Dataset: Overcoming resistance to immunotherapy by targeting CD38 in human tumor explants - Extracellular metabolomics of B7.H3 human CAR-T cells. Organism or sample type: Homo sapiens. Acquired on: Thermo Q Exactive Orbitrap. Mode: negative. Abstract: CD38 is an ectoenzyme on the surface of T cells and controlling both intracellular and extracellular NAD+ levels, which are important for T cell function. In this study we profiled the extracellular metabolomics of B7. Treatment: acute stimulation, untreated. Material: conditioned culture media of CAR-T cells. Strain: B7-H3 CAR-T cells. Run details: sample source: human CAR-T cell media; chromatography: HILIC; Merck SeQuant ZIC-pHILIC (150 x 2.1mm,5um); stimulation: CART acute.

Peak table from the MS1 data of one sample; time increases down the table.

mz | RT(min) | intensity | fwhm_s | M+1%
301.050 | 14.42 | 2.9e5 | 22 | -
259.009 | 14.44 | 2.9e5 | 11 | -
232.976 | 14.46 | 4.0e5 | 13 | -
187.120 | 14.48 | 1.2e6 | 19 | -
198.954 | 14.48 | 8.9e5 | 304 | -
208.934 | 14.48 | 7.6e5 | 168 | -
210.931 | 14.48 | 3.0e5 | 166 | -
116.983 | 14.50 | 3.1e5 | 64 | -
347.025 | 14.52 | 1.6e6 | 15 | 13
286.911 | 14.52 | 3.2e5 | 65 | -
272.992 | 14.53 | 4.0e5 | 18 | -
333.046 | 14.61 | 3.0e5 | 41 | 17
191.019 | 14.63 | 3.0e6 | 124 | -
435.045 | 14.75 | 1.1e6 | 14 | 13
116.928 | 14.77 | 2.4e6 | 38 | -
273.882 | 14.77 | 1.5e6 | 57 | 6
350.860 | 14.77 | 1.4e6 | 92 | 28
192.911 | 14.77 | 1.0e6 | 45 | -
196.903 | 14.77 | 8.6e5 | 38 | -
270.888 | 14.77 | 3.7e5 | 44 | -
274.880 | 14.79 | 6.7e5 | 64 | -
112.937 | 14.87 | 3.6e5 | 6 | -
149.009 | 14.89 | 7.0e5 | 12 | -
94.993 | 14.89 | 3.8e5 | 6 | -
258.920 | 14.91 | 8.2e5 | 174 | -
428.838 | 14.91 | 2.9e5 | 87 | -
113.024 | 14.95 | 8.0e5 | 63 | -
114.933 | 15.04 | 7.3e5 | 11 | -
242.961 | 15.16 | 2.9e5 | 297 | -
299.062 | 15.22 | 2.8e5 | 21 | -
94.993 | 15.24 | 3.9e5 | 15 | -
244.534 | 15.32 | 7.5e5 | 15 | 22
490.077 | 15.32 | 4.6e5 | 15 | 21
276.931 | 15.32 | 4.6e5 | 171 | -
184.000 | 15.38 | 4.3e5 | 14 | -
238.891 | 15.44 | 1.5e6 | 19 | -
260.873 | 15.46 | 3.0e5 | 19 | -
174.947 | 15.48 | 3.0e5 | 94 | -
414.876 | 15.48 | 2.9e5 | 71 | -
336.898 | 15.50 | 7.3e5 | 126 | 26
474.842 | 15.50 | 3.3e5 | 77 | 34
252.924 | 15.50 | 3.3e5 | 81 | -
396.865 | 15.50 | 2.9e5 | 96 | 34
94.993 | 15.52 | 3.8e5 | 7 | -
135.945 | 15.58 | 9.5e5 | 84 | -
137.940 | 15.58 | 3.7e5 | 122 | -
328.925 | 15.67 | 5.4e5 | 168 | -
298.913 | 15.67 | 4.3e5 | 171 | -
406.902 | 15.69 | 1.1e6 | 135 | -
292.891 | 15.81 | 4.4e5 | 154 | -
484.879 | 15.83 | 4.9e5 | 115 | -
96.970 | 15.93 | 8.8e5 | 33 | -
113.024 | 16.11 | 7.1e5 | 97 | -
94.993 | 16.11 | 5.0e5 | 39 | -
310.902 | 16.11 | 4.7e5 | 154 | -
170.997 | 16.31 | 3.4e5 | 161 | -
135.945 | 16.37 | 8.2e5 | 31 | -
89.024 | 16.39 | 2.2e6 | 86 | -
270.007 | 16.56 | 5.7e5 | 20 | 12
250.947 | 16.58 | 3.7e5 | 175 | -
320.895 | 16.68 | 3.2e5 | 165 | -
94.993 | 16.76 | 5.6e5 | 23 | -
94.993 | 17.06 | 5.6e5 | 10 | -
130.087 | 17.08 | 6.0e5 | 14 | -
172.970 | 17.16 | 3.9e5 | 188 | -
94.993 | 17.20 | 5.6e5 | 11 | -
140.978 | 17.36 | 7.4e5 | 5 | -
94.993 | 17.38 | 6.0e5 | 18 | -
266.928 | 17.46 | 3.4e5 | 8 | -
244.905 | 17.48 | 3.4e5 | 62 | -
350.870 | 17.49 | 3.3e5 | 16 | -
130.087 | 17.51 | 7.3e5 | 37 | -
372.893 | 17.53 | 3.7e5 | 7 | -
294.920 | 17.57 | 1.6e6 | 8 | -
373.884 | 17.57 | 6.9e5 | 26 | -
306.921 | 17.57 | 3.4e5 | 7 | -
268.938 | 17.59 | 6.5e5 | 9 | -
211.952 | 17.59 | 6.1e5 | 26 | -
180.926 | 17.61 | 9.4e5 | 30 | -
82.974 | 17.61 | 8.9e5 | 9 | -
220.918 | 17.61 | 3.0e5 | 8 | -
296.918 | 17.63 | 1.5e6 | 30 | -
286.890 | 17.63 | 9.2e5 | 24 | -
705.772 | 17.63 | 8.5e5 | 18 | -
944.692 | 17.63 | 8.0e5 | 21 | -
392.854 | 17.63 | 7.2e5 | 30 | -
352.862 | 17.63 | 7.2e5 | 26 | -
207.953 | 17.63 | 6.9e5 | 32 | -
162.967 | 17.65 | 2.3e6 | 36 | -
580.812 | 17.65 | 1.7e6 | 18 | -
655.289 | 17.65 | 1.5e6 | 15 | -
814.238 | 17.65 | 6.4e5 | 7 | -
614.301 | 17.65 | 5.0e5 | 7 | -
150.962 | 17.65 | 4.9e5 | 10 | -
378.902 | 17.65 | 4.8e5 | 8 | -
142.982 | 17.65 | 3.5e5 | 10 | -
845.727 | 17.67 | 1.9e6 | 22 | -
294.920 | 17.67 | 1.7e6 | 25 | -
684.109 | 17.67 | 1.4e6 | 18 | -
590.814 | 17.67 | 1.4e6 | 21 | -
387.878 | 17.67 | 1.2e6 | 23 | -
310.934 | 17.67 | 1.2e6 | 30 | -
896.038 | 17.67 | 1.1e6 | 19 | -
402.883 | 17.67 | 1.0e6 | 25 | -
162.950 | 17.67 | 7.6e5 | 15 | -
687.279 | 17.67 | 5.8e5 | 9 | -
334.868 | 17.67 | 5.7e5 | 9 | -
208.954 | 17.67 | 5.4e5 | 11 | -
386.880 | 17.67 | 5.4e5 | 9 | -
185.976 | 17.67 | 4.9e5 | 11 | -
99.748 | 17.67 | 4.3e5 | 18 | -
99.746 | 17.67 | 4.1e5 | 15 | -
944.024 | 17.69 | 2.5e6 | 19 | -
134.973 | 17.69 | 2.1e6 | 17 | -
204.970 | 17.69 | 1.9e6 | 30 | -
951.191 | 17.69 | 1.4e6 | 22 | 92
334.912 | 17.69 | 1.3e6 | 9 | -
188.956 | 17.69 | 1.2e6 | 31 | -
100.001 | 17.69 | 1.1e6 | 28 | -
416.899 | 17.69 | 1.0e6 | 31 | -
923.363 | 17.69 | 7.4e5 | 15 | -
634.297 | 17.69 | 6.4e5 | 9 | -
449.860 | 17.69 | 5.6e5 | 23 | -
139.994 | 17.69 | 3.6e5 | 7 | -
547.826 | 17.70 | 2.8e6 | 26 | -
803.071 | 17.70 | 2.3e6 | 23 | -
838.394 | 17.70 | 2.0e6 | 17 | -
256.926 | 17.70 | 1.8e6 | 33 | -
356.903 | 17.70 | 1.1e6 | 26 | -
101.989 | 17.70 | 8.8e5 | 34 | -
646.789 | 17.70 | 7.4e5 | 18 | -
790.409 | 17.70 | 7.3e5 | 17 | -
254.928 | 17.70 | 6.7e5 | 32 | -
82.085 | 17.70 | 6.5e5 | 25 | -
100.219 | 17.70 | 5.0e5 | 29 | -
168.973 | 17.70 | 4.9e5 | 6 | -
163.017 | 17.70 | 4.4e5 | 14 | -
601.805 | 17.72 | 2.6e6 | 11 | -
719.097 | 17.72 | 2.4e6 | 11 | 65
825.061 | 17.72 | 2.1e6 | 17 | -
754.419 | 17.72 | 1.9e6 | 16 | 71
648.119 | 17.72 | 1.5e6 | 15 | -
732.761 | 17.72 | 1.5e6 | 19 | -
780.757 | 17.72 | 1.5e6 | 9 | -
692.784 | 17.72 | 1.5e6 | 22 | -
825.396 | 17.72 | 1.4e6 | 10 | -
334.879 | 17.72 | 1.1e6 | 32 | -
782.079 | 17.72 | 1.1e6 | 15 | -
162.969 | 17.72 | 1.1e6 | 24 | -
103.413 | 17.72 | 1.0e6 | 21 | -
909.369 | 17.72 | 9.7e5 | 18 | 95
82.975 | 17.72 | 9.7e5 | 21 | -
349.389 | 17.72 | 8.8e5 | 21 | -
220.918 | 17.72 | 5.8e5 | 17 | -
376.887 | 17.72 | 5.8e5 | 26 | -
360.892 | 17.72 | 5.5e5 | 31 | -
561.318 | 17.72 | 4.0e5 | 13 | -
898.207 | 17.74 | 2.3e6 | 22 | 69
270.928 | 17.74 | 2.2e6 | 32 | -
162.952 | 17.74 | 2.1e6 | 21 | -
789.740 | 17.74 | 2.0e6 | 23 | 86
124.001 | 17.74 | 1.8e6 | 33 | -
189.942 | 17.74 | 1.8e6 | 32 | -
454.351 | 17.74 | 1.7e6 | 28 | 46
91.639 | 17.74 | 1.7e6 | 23 | -
362.891 | 17.74 | 1.6e6 | 25 | -
313.917 | 17.74 | 1.5e6 | 25 | -
91.637 | 17.74 | 1.5e6 | 23 | -
377.901 | 17.74 | 1.2e6 | 14 | -
73.978 | 17.74 | 1.1e6 | 24 | -
354.892 | 17.74 | 9.1e5 | 22 | -
123.971 | 17.74 | 8.9e5 | 36 | -
70.311 | 17.74 | 8.0e5 | 23 | -
793.245 | 17.74 | 6.8e5 | 10 | -
168.961 | 17.74 | 6.3e5 | 33 | -
626.811 | 17.74 | 5.7e5 | 11 | -
904.199 | 17.74 | 5.6e5 | 11 | -
93.861 | 17.74 | 4.9e5 | 23 | -
845.227 | 17.76 | 2.6e6 | 22 | -
156.955 | 17.76 | 2.1e6 | 26 | -
420.863 | 17.76 | 2.1e6 | 8 | -
378.885 | 17.76 | 1.8e6 | 21 | -
919.701 | 17.76 | 1.6e6 | 10 | -
833.745 | 17.76 | 1.5e6 | 7 | -
311.930 | 17.76 | 1.5e6 | 16 | -
389.876 | 17.76 | 1.5e6 | 21 | -
183.983 | 17.76 | 1.3e6 | 22 | -
880.716 | 17.76 | 1.2e6 | 10 | -
830.737 | 17.76 | 1.0e6 | 16 | -
845.395 | 17.76 | 1.0e6 | 19 | -
314.918 | 17.76 | 9.5e5 | 25 | -
73.977 | 17.76 | 9.4e5 | 23 | -
70.313 | 17.76 | 9.3e5 | 23 | -
760.098 | 17.76 | 9.0e5 | 13 | -
434.855 | 17.76 | 7.3e5 | 17 | -
788.091 | 17.76 | 7.0e5 | 9 | -
482.870 | 17.76 | 6.9e5 | 28 | -
163.015 | 17.76 | 6.9e5 | 19 | -
188.930 | 17.76 | 6.8e5 | 16 | -
586.817 | 17.76 | 6.4e5 | 26 | -
